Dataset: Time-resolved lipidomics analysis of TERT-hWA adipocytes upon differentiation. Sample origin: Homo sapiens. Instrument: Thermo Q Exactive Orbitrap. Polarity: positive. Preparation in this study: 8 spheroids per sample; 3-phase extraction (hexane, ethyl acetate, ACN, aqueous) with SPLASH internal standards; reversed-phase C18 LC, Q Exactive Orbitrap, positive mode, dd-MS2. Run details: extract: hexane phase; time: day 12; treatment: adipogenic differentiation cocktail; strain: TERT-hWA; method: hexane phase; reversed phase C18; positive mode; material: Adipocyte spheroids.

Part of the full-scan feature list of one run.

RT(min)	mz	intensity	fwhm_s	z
15.10	380.2798	5.4e4	236	-
15.10	682.4879	4.9e4	70	-
15.10	305.2529	4.8e4	70	-
15.10	974.8128	4.8e4	62	-
15.14	850.7507	1.1e5	104	1
15.14	310.9131	5.4e4	332	-
15.14	299.1467	5.0e4	13	-
15.14	270.9779	4.7e4	32	-
15.19	572.5050	1.5e5	11	-
15.19	274.2013	5.6e4	35	-
15.19	313.1620	4.6e4	81	-
15.23	765.6046	2.7e5	16	1
15.23	634.8769	2.6e5	515	-
15.23	886.7510	1.2e5	54	1
15.23	651.8673	7.2e4	381	-
15.23	300.2169	5.5e4	48	-
15.23	253.2162	5.0e4	54	-
15.23	268.1756	4.8e4	32	-
15.23	276.2172	4.3e4	16	-
15.28	788.6766	1.2e5	11	-
15.28	781.5760	1.0e5	16	-
15.28	831.6463	8.5e4	11	-
15.28	267.1581	5.5e4	115	-
15.28	736.5441	4.7e4	35	-
15.32	812.7285	8.9e4	24	-
15.32	456.2300	4.7e4	43	-
15.37	727.5853	3.6e5	16	1
15.37	750.6614	1.3e5	13	-
15.37	891.7065	1.2e5	99	-
15.37	743.5586	1.1e5	13	-
15.41	915.7057	5.3e4	11	-
15.46	828.6214	1.4e5	11	1
15.46	686.6202	1.4e5	16	-
15.46	383.3158	1.2e5	24	-
15.46	912.7670	9.0e4	59	-
15.46	313.2353	4.5e4	30	-
15.50	821.5172	1.8e5	13	-
15.50	884.6829	1.6e5	67	-
15.50	855.7050	1.0e5	48	-
15.50	262.1653	5.5e4	674	-
